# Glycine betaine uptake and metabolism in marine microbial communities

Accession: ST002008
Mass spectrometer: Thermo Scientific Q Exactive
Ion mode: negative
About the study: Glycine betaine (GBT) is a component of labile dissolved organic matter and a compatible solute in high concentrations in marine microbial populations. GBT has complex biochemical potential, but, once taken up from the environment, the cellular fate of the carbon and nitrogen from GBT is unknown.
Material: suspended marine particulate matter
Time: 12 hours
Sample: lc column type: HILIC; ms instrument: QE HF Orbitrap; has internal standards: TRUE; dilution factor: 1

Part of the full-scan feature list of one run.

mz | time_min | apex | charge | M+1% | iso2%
123.901 | 12.26 | 1.3e5 | - | - | -
256.911 | 12.26 | 1.2e5 | - | - | -
61.005 | 12.28 | 3.0e5 | - | - | -
63.999 | 12.28 | 1.5e5 | - | - | -
171.006 | 12.29 | 2.1e5 | - | - | -
89.023 | 12.29 | 1.0e5 | - | - | -
141.000 | 12.29 | 8.6e4 | - | - | -
237.124 | 12.32 | 1.3e5 | - | - | -
138.019 | 12.34 | 1.6e5 | - | - | -
100.003 | 12.34 | 1.3e5 | - | - | -
222.914 | 12.35 | 1.1e5 | - | - | -
93.033 | 12.37 | 3.8e5 | - | - | -
88.003 | 12.37 | 1.8e5 | - | - | -
61.027 | 12.40 | 3.5e5 | - | - | -
114.935 | 12.40 | 2.4e5 | - | - | -
210.059 | 12.40 | 2.0e5 | - | - | -
246.930 | 12.40 | 1.7e5 | - | - | -
171.138 | 12.42 | 1.3e5 | - | - | -
60.869 | 12.43 | 7.6e5 | - | - | -
61.017 | 12.45 | 9.5e5 | - | - | -
238.948 | 12.45 | 2.0e5 | - | - | -
163.062 | 12.46 | 9.0e5 | - | - | -
159.067 | 12.46 | 7.2e5 | - | - | -
65.013 | 12.46 | 6.2e5 | - | - | -
150.066 | 12.46 | 5.5e5 | - | - | -
110.035 | 12.46 | 4.5e5 | - | - | -
124.050 | 12.46 | 3.4e5 | - | - | -
560.875 | 12.46 | 1.4e5 | - | - | -
120.056 | 12.48 | 1.0e6 | - | - | -
130.040 | 12.48 | 1.0e6 | - | - | -
90.009 | 12.48 | 9.6e5 | - | - | -
92.024 | 12.48 | 8.8e5 | - | - | -
157.051 | 12.48 | 8.8e5 | - | - | -
148.051 | 12.48 | 8.7e5 | - | - | -
133.051 | 12.48 | 8.6e5 | - | - | -
136.050 | 12.48 | 8.6e5 | - | - | -
118.040 | 12.48 | 8.6e5 | - | - | -
121.051 | 12.48 | 8.5e5 | - | - | -
122.035 | 12.48 | 8.5e5 | - | - | -
105.045 | 12.48 | 8.4e5 | - | - | -
134.035 | 12.48 | 7.6e5 | - | - | -
186.078 | 12.48 | 6.6e5 | - | - | -
175.062 | 12.48 | 5.8e5 | - | - | -
147.067 | 12.48 | 5.3e5 | - | - | -
202.073 | 12.48 | 4.6e5 | - | - | -
123.055 | 12.48 | 4.6e5 | - | - | -
187.062 | 12.48 | 4.5e5 | - | - | -
162.066 | 12.48 | 4.5e5 | - | - | -
189.077 | 12.48 | 3.9e5 | - | - | -
198.078 | 12.48 | 3.7e5 | - | - | -
95.024 | 12.48 | 3.7e5 | - | - | -
210.078 | 12.48 | 3.3e5 | - | - | -
177.077 | 12.48 | 3.3e5 | - | - | -
173.082 | 12.48 | 3.2e5 | - | - | -
161.046 | 12.48 | 3.2e5 | - | - | -
149.046 | 12.48 | 2.9e5 | - | - | -
116.024 | 12.48 | 2.9e5 | - | - | -
121.040 | 12.48 | 2.8e5 | - | - | -
108.019 | 12.48 | 2.6e5 | - | - | -
96.056 | 12.48 | 2.3e5 | - | - | -
201.078 | 12.48 | 2.1e5 | - | - | -
190.073 | 12.48 | 2.0e5 | - | - | -
125.034 | 12.48 | 1.3e5 | - | - | -
61.003 | 12.49 | 3.1e5 | - | - | -
156.942 | 12.49 | 2.0e5 | - | - | -
137.035 | 12.51 | 1.9e5 | - | - | -
82.005 | 12.51 | 1.8e5 | - | - | -
214.933 | 12.52 | 1.3e5 | - | - | -
188.954 | 12.52 | 1.1e5 | - | - | -
293.176 | 12.56 | 1.6e5 | - | - | -
222.914 | 12.56 | 1.1e5 | - | - | -
132.983 | 12.57 | 3.0e5 | - | - | -
61.006 | 12.57 | 1.7e5 | - | - | -
280.905 | 12.57 | 1.1e5 | - | - | -
100.003 | 12.57 | 8.2e4 | - | - | -
103.002 | 12.60 | 7.2e5 | - | - | -
227.839 | 12.62 | 2.2e5 | - | - | -
133.013 | 12.63 | 6.3e5 | - | - | -
65.013 | 12.65 | 7.2e5 | - | - | -
136.050 | 12.65 | 4.9e5 | - | - | -
63.999 | 12.65 | 1.8e5 | - | - | -
138.019 | 12.68 | 1.5e5 | - | - | -
115.002 | 12.70 | 1.7e5 | - | - | -
101.023 | 12.70 | 1.2e5 | - | - | -
352.146 | 12.73 | 6.4e5 | - | - | -
416.145 | 12.73 | 3.7e5 | - | - | -
375.118 | 12.73 | 1.9e5 | - | - | -
375.131 | 12.74 | 2.4e5 | - | - | -
227.835 | 12.76 | 2.3e5 | - | - | -
560.875 | 12.76 | 1.5e5 | - | - | -
61.017 | 12.77 | 6.6e5 | - | - | -
60.869 | 12.77 | 4.8e5 | - | - | -
222.914 | 12.77 | 1.7e5 | - | - | -
237.124 | 12.81 | 1.3e5 | - | - | -
163.062 | 12.82 | 9.5e5 | - | - | -
82.029 | 12.82 | 9.2e5 | - | - | -
82.040 | 12.82 | 8.6e5 | - | - | -
131.035 | 12.82 | 7.9e5 | - | - | -
66.008 | 12.82 | 7.7e5 | - | - | -
121.051 | 12.82 | 7.4e5 | - | - | -
105.045 | 12.82 | 7.4e5 | - | - | -
134.035 | 12.82 | 7.2e5 | - | - | -
157.051 | 12.82 | 7.0e5 | - | - | -
122.035 | 12.82 | 7.0e5 | - | - | -
81.045 | 12.82 | 6.7e5 | - | - | -
120.055 | 12.82 | 6.4e5 | - | - | -
95.024 | 12.82 | 6.0e5 | - | - | -
150.066 | 12.82 | 5.8e5 | - | - | -
175.062 | 12.82 | 5.4e5 | - | - | -
123.055 | 12.82 | 5.2e5 | - | - | -
110.035 | 12.82 | 5.2e5 | - | - | -
107.024 | 12.82 | 5.1e5 | - | - | -
133.051 | 12.82 | 5.1e5 | - | - | -
111.055 | 12.82 | 4.8e5 | - | - | -
186.078 | 12.82 | 4.8e5 | - | - | -
159.067 | 12.82 | 4.8e5 | - | - | -
149.046 | 12.82 | 4.5e5 | - | - | -
99.019 | 12.82 | 4.0e5 | - | - | -
147.067 | 12.82 | 4.0e5 | - | - | -
138.066 | 12.82 | 4.0e5 | - | - | -
108.019 | 12.82 | 3.9e5 | - | - | -
162.066 | 12.82 | 3.8e5 | - | - | -
189.077 | 12.82 | 3.6e5 | - | - | -
97.039 | 12.82 | 3.3e5 | - | - | -
111.019 | 12.82 | 3.3e5 | - | - | -
172.062 | 12.82 | 3.3e5 | - | - | -
177.077 | 12.82 | 3.2e5 | - | - | -
121.040 | 12.82 | 3.1e5 | - | - | -
160.051 | 12.82 | 2.8e5 | - | - | -
161.046 | 12.82 | 2.8e5 | - | - | -
96.055 | 12.82 | 2.7e5 | - | - | -
134.071 | 12.82 | 2.6e5 | - | - | -
146.071 | 12.82 | 2.6e5 | - | - | -
190.073 | 12.82 | 2.5e5 | - | - | -
173.046 | 12.82 | 2.3e5 | - | - | -
76.003 | 12.82 | 2.3e5 | - | - | -
216.089 | 12.82 | 2.2e5 | - | - | -
202.073 | 12.82 | 2.1e5 | - | - | -
137.035 | 12.82 | 2.1e5 | - | - | -
108.038 | 12.82 | 2.0e5 | - | - | -
117.018 | 12.82 | 1.7e5 | - | - | -
96.008 | 12.82 | 1.6e5 | - | - | -
210.078 | 12.82 | 1.6e5 | - | - | -
196.062 | 12.82 | 1.3e5 | - | - | -
119.060 | 12.82 | 1.2e5 | - | - | -
60.869 | 12.84 | 5.4e5 | - | - | -
213.088 | 12.84 | 1.4e5 | - | - | -
119.024 | 12.85 | 1.6e5 | - | - | -
185.082 | 12.85 | 1.5e5 | - | - | -
210.059 | 12.85 | 1.4e5 | - | - | -
228.089 | 12.85 | 1.2e5 | - | - | -
130.040 | 12.87 | 6.2e5 | - | - | -
198.078 | 12.87 | 2.7e5 | - | - | -
61.001 | 12.88 | 9.4e5 | - | - | -
114.018 | 12.88 | 2.0e5 | - | - | -
100.039 | 12.88 | 2.0e5 | - | - | -
172.957 | 12.91 | 9.8e4 | - | - | -
128.034 | 12.91 | 8.8e4 | - | - | -
61.027 | 12.93 | 3.6e5 | - | - | -
80.010 | 12.93 | 1.6e5 | - | - | -
101.034 | 12.93 | 1.2e5 | - | - | -
61.016 | 12.95 | 6.7e5 | - | - | -
88.003 | 12.95 | 1.6e5 | - | - | -
280.905 | 12.96 | 1.6e5 | - | - | -
63.999 | 12.96 | 1.3e5 | - | - | -
188.954 | 12.98 | 1.6e5 | - | - | -
125.034 | 12.99 | 2.7e5 | - | - | -
228.089 | 12.99 | 1.8e5 | - | - | -
200.986 | 12.99 | 1.5e5 | - | - | -
165.077 | 12.99 | 1.4e5 | - | - | -
133.040 | 12.99 | 1.3e5 | - | - | -
171.067 | 13.01 | 5.4e5 | - | - | -
90.008 | 13.01 | 4.5e5 | - | - | -
93.008 | 13.01 | 2.3e5 | - | - | -
210.078 | 13.01 | 1.9e5 | - | - | -
119.024 | 13.01 | 1.5e5 | - | - | -
237.124 | 13.01 | 1.3e5 | - | - | -
146.035 | 13.01 | 1.2e5 | - | - | -
61.005 | 13.02 | 2.4e5 | - | - | -
60.974 | 13.02 | 2.0e5 | - | - | -
61.009 | 13.02 | 1.9e5 | - | - | -
172.976 | 13.02 | 1.7e5 | - | - | -
60.869 | 13.04 | 5.7e5 | - | - | -
415.146 | 13.04 | 2.1e5 | - | - | -
60.979 | 13.06 | 2.4e5 | - | - | -
76.990 | 13.06 | 2.3e5 | - | - | -
135.944 | 13.06 | 1.4e5 | - | - | -
225.089 | 13.06 | 1.2e5 | - | - | -
119.060 | 13.06 | 9.8e4 | - | - | -
60.956 | 13.07 | 2.8e5 | - | - | -
137.035 | 13.07 | 1.7e5 | - | - | -
96.008 | 13.07 | 1.5e5 | - | - | -
87.019 | 13.09 | 1.9e5 | - | - | -
121.040 | 13.10 | 2.6e5 | - | - | -
75.993 | 13.10 | 2.4e5 | - | - | -
61.027 | 13.12 | 2.9e5 | - | - | -
116.933 | 13.12 | 1.2e5 | - | - | -
61.005 | 13.13 | 1.8e5 | - | - | -
162.959 | 13.13 | 1.3e5 | - | - | -
130.040 | 13.16 | 5.5e5 | - | - | -
246.930 | 13.18 | 2.1e5 | - | - | -
171.990 | 13.20 | 5.5e5 | - | - | -
163.062 | 13.21 | 7.8e5 | - | - | -
148.051 | 13.21 | 6.0e5 | - | - | -
121.051 | 13.21 | 5.4e5 | - | - | -
122.035 | 13.21 | 4.6e5 | - | - | -
61.017 | 13.21 | 3.7e5 | - | - | -
187.062 | 13.21 | 2.4e5 | - | - | -
144.056 | 13.21 | 2.1e5 | - | - | -
227.839 | 13.23 | 2.0e5 | - | - | -
123.901 | 13.23 | 1.7e5 | - | - | -
100.003 | 13.23 | 1.2e5 | - | - | -
140.964 | 13.26 | 2.7e5 | - | - | -
148.961 | 13.29 | 2.2e5 | - | - | -
117.018 | 13.29 | 1.2e5 | - | - | -
190.974 | 13.29 | 9.4e4 | - | - | -
180.957 | 13.31 | 3.2e5 | - | - | -
301.163 | 13.31 | 2.7e5 | - | - | -
238.948 | 13.32 | 2.3e5 | - | - | -
89.023 | 13.34 | 1.1e5 | - | - | -
60.975 | 13.37 | 1.4e5 | - | - | -
61.036 | 13.39 | 3.3e5 | - | - | -
61.004 | 13.39 | 2.6e5 | - | - | -
129.091 | 13.39 | 1.5e5 | - | - | -
92.049 | 13.40 | 1.9e5 | - | - | -
259.141 | 13.42 | 1.7e5 | - | - | -
80.010 | 13.42 | 1.3e5 | - | - | -
100.003 | 13.42 | 1.2e5 | - | - | -
138.019 | 13.44 | 1.3e5 | - | - | -
144.056 | 13.47 | 3.0e5 | - | - | -
135.055 | 13.47 | 1.4e5 | - | - | -
237.124 | 13.47 | 1.2e5 | - | - | -
130.040 | 13.48 | 7.5e5 | - | - | -
136.050 | 13.48 | 6.4e5 | - | - | -
141.000 | 13.50 | 9.1e4 | - | - | -
171.138 | 13.51 | 1.3e5 | - | - | -
60.978 | 13.53 | 2.8e5 | - | - | -
148.051 | 13.58 | 9.6e5 | - | - | -
163.062 | 13.58 | 9.0e5 | - | - | -
131.035 | 13.58 | 9.0e5 | - | - | -
82.029 | 13.58 | 8.9e5 | - | - | -
82.040 | 13.58 | 8.8e5 | - | - | -
134.035 | 13.58 | 8.2e5 | - | - | -
105.045 | 13.58 | 7.7e5 | - | - | -
120.056 | 13.58 | 6.9e5 | - | - | -
95.024 | 13.58 | 6.6e5 | - | - | -
150.066 | 13.58 | 6.5e5 | - | - | -
171.067 | 13.58 | 6.5e5 | - | - | -
133.051 | 13.58 | 6.4e5 | - | - | -
124.050 | 13.58 | 6.3e5 | - | - | -
108.019 | 13.58 | 6.2e5 | - | - | -
159.067 | 13.58 | 6.2e5 | - | - | -
81.045 | 13.58 | 6.1e5 | - | - | -
123.055 | 13.58 | 6.1e5 | - | - | -
111.055 | 13.58 | 5.9e5 | - | - | -
107.024 | 13.58 | 5.7e5 | - | - | -
175.062 | 13.58 | 5.7e5 | - | - | -
86.023 | 13.58 | 5.2e5 | - | - | -
97.039 | 13.58 | 4.3e5 | - | - | -
138.066 | 13.58 | 4.2e5 | - | - | -
177.077 | 13.58 | 3.6e5 | - | - | -
202.073 | 13.58 | 3.6e5 | - | - | -
74.023 | 13.58 | 3.5e5 | - | - | -
173.082 | 13.58 | 3.4e5 | - | - | -
125.034 | 13.58 | 3.3e5 | - | - | -
149.046 | 13.58 | 3.2e5 | - | - | -
190.073 | 13.58 | 3.2e5 | - | - | -
133.040 | 13.58 | 2.7e5 | - | - | -
184.062 | 13.58 | 2.5e5 | - | - | -
111.019 | 13.58 | 2.4e5 | - | - | -
137.035 | 13.58 | 2.4e5 | - | - | -
165.077 | 13.58 | 2.2e5 | - | - | -
162.078 | 13.58 | 2.0e5 | - | - | -
174.066 | 13.58 | 1.9e5 | - | - | -
176.932 | 13.58 | 1.8e5 | - | - | -
151.062 | 13.58 | 1.8e5 | - | - | -
150.030 | 13.58 | 1.6e5 | - | - | -
225.089 | 13.58 | 1.6e5 | - | - | -
239.106 | 13.58 | 1.5e5 | - | - | -
110.035 | 13.59 | 6.0e5 | - | - | -
65.997 | 13.59 | 4.3e5 | - | - | -
76.987 | 13.59 | 2.8e5 | - | - | -
198.078 | 13.59 | 2.7e5 | - | - | -
173.046 | 13.59 | 1.8e5 | - | - | -
201.078 | 13.59 | 1.7e5 | - | - | -
88.003 | 13.59 | 1.6e5 | - | - | -
174.078 | 13.59 | 1.6e5 | - | - | -
149.008 | 13.59 | 1.3e5 | - | - | -
118.040 | 13.61 | 5.8e5 | - | - | -
142.972 | 13.61 | 4.6e5 | - | - | -
367.036 | 13.61 | 2.5e5 | - | - | -
138.970 | 13.61 | 2.5e5 | - | - | -
238.878 | 13.61 | 1.1e5 | - | - | -
121.051 | 13.62 | 9.2e5 | - | - | -
122.035 | 13.62 | 9.2e5 | - | - | -
90.009 | 13.62 | 7.7e5 | - | - | -
99.019 | 13.62 | 4.1e5 | - | - | -
215.074 | 13.67 | 2.4e5 | - | - | -
210.059 | 13.67 | 1.9e5 | - | - | -
96.908 | 13.69 | 9.5e5 | - | - | -
96.713 | 13.70 | 6.0e5 | - | - | -
232.874 | 13.70 | 4.8e5 | - | - | -
218.893 | 13.72 | 2.7e5 | - | - | -
100.959 | 13.73 | 3.6e5 | - | - | -
217.897 | 13.73 | 3.2e5 | - | - | -
620.849 | 13.73 | 2.4e5 | - | - | -
174.937 | 13.75 | 5.5e5 | - | - | -
198.927 | 13.75 | 4.4e5 | - | - | -
227.835 | 13.75 | 3.8e5 | - | - | -
97.029 | 13.76 | 4.2e5 | - | - | -
412.831 | 13.76 | 3.0e5 | - | - | -
198.918 | 13.78 | 4.1e5 | - | - | -
332.838 | 13.78 | 2.2e5 | - | - | -
124.954 | 13.79 | 3.8e5 | - | - | -
88.003 | 13.79 | 3.3e5 | - | - | -
194.228 | 13.79 | 2.3e5 | - | - | -
390.863 | 13.81 | 4.5e5 | - | - | -
227.839 | 13.81 | 4.2e5 | - | - | -
505.856 | 13.81 | 3.2e5 | - | - | -
84.008 | 13.81 | 3.1e5 | - | - | -
314.877 | 13.82 | 6.2e5 | - | - | -
95.951 | 13.82 | 4.3e5 | - | - | -
81.952 | 13.82 | 3.2e5 | - | - | -
314.144 | 13.82 | 1.7e5 | - | - | -
213.073 | 13.84 | 2.2e5 | - | - | -
176.997 | 13.86 | 7.6e5 | - | - | -
61.036 | 13.86 | 4.4e5 | - | - | -
60.957 | 13.86 | 3.8e5 | - | - | -
87.044 | 13.86 | 3.8e5 | - | - | -
97.047 | 13.86 | 3.4e5 | - | - | -
218.905 | 13.89 | 4.7e5 | - | - | -
178.912 | 13.90 | 2.2e5 | - | - | -
205.159 | 13.95 | 2.0e5 | - | - | -
152.917 | 13.97 | 7.1e5 | - | - | -
103.998 | 13.98 | 3.3e5 | - | - | -
117.018 | 13.98 | 1.8e5 | - | - | -
137.940 | 14.02 | 2.6e5 | - | - | -
220.939 | 14.03 | 3.4e5 | - | - | -
123.901 | 14.05 | 1.3e5 | - | - | -
122.035 | 14.06 | 9.7e5 | - | - | -
68.013 | 14.06 | 9.2e5 | - | - | -
121.051 | 14.06 | 9.0e5 | - | - | -
66.008 | 14.06 | 8.8e5 | - | - | -
130.040 | 14.06 | 8.8e5 | - | - | -
159.067 | 14.06 | 8.4e5 | - | - | -
150.066 | 14.06 | 8.4e5 | - | - | -
171.067 | 14.06 | 8.4e5 | - | - | -
157.051 | 14.06 | 8.2e5 | - | - | -
82.029 | 14.06 | 8.2e5 | - | - | -
134.035 | 14.06 | 7.9e5 | - | - | -
118.040 | 14.06 | 7.2e5 | - | - | -
105.045 | 14.06 | 7.1e5 | - | - | -
107.024 | 14.06 | 6.7e5 | - | - | -
133.051 | 14.06 | 6.6e5 | - | - | -
95.024 | 14.06 | 6.5e5 | - | - | -
123.055 | 14.06 | 5.9e5 | - | - | -
175.062 | 14.06 | 5.6e5 | - | - | -
186.078 | 14.06 | 5.6e5 | - | - | -
177.077 | 14.06 | 5.6e5 | - | - | -
111.055 | 14.06 | 5.6e5 | - | - | -
108.019 | 14.06 | 5.4e5 | - | - | -
110.035 | 14.06 | 5.4e5 | - | - | -
124.050 | 14.06 | 5.3e5 | - | - | -
162.066 | 14.06 | 4.7e5 | - | - | -
149.046 | 14.06 | 4.4e5 | - | - | -
93.008 | 14.06 | 4.1e5 | - | - | -
173.082 | 14.06 | 3.9e5 | - | - | -
144.056 | 14.06 | 3.6e5 | - | - | -
202.073 | 14.06 | 3.4e5 | - | - | -
173.046 | 14.06 | 3.3e5 | - | - | -
146.035 | 14.06 | 3.1e5 | - | - | -
146.071 | 14.06 | 3.0e5 | - | - | -
111.019 | 14.06 | 2.3e5 | - | - | -
161.082 | 14.06 | 1.6e5 | - | - | -
196.885 | 14.06 | 1.6e5 | - | - | -
203.056 | 14.06 | 1.4e5 | - | - | -
80.010 | 14.06 | 1.4e5 | - | - | -
128.034 | 14.06 | 1.3e5 | - | - | -
336.859 | 14.09 | 1.4e5 | - | - | -
112.998 | 14.11 | 1.3e5 | - | - | -
90.009 | 14.13 | 5.1e5 | - | - | -
187.062 | 14.13 | 2.9e5 | - | - | -
61.027 | 14.13 | 2.7e5 | - | - | -
239.106 | 14.13 | 9.7e4 | - | - | -
238.879 | 14.13 | 7.5e4 | - | - | -
157.051 | 14.14 | 8.0e5 | - | - | -
171.067 | 14.14 | 7.7e5 | - | - | -
159.067 | 14.14 | 6.4e5 | - | - | -
186.078 | 14.14 | 5.0e5 | - | - | -
216.089 | 14.14 | 2.8e5 | - | - | -
89.013 | 14.14 | 2.1e5 | - | - | -
183.067 | 14.14 | 1.9e5 | - | - | -
158.046 | 14.14 | 1.8e5 | - | - | -
196.062 | 14.14 | 1.8e5 | - | - | -
174.078 | 14.14 | 1.8e5 | - | - | -
142.040 | 14.14 | 1.6e5 | - | - | -
96.008 | 14.14 | 1.3e5 | - | - | -
96.969 | 14.16 | 2.1e5 | - | - | -
128.967 | 14.16 | 1.7e5 | - | - | -
61.017 | 14.17 | 7.8e5 | - | - | -
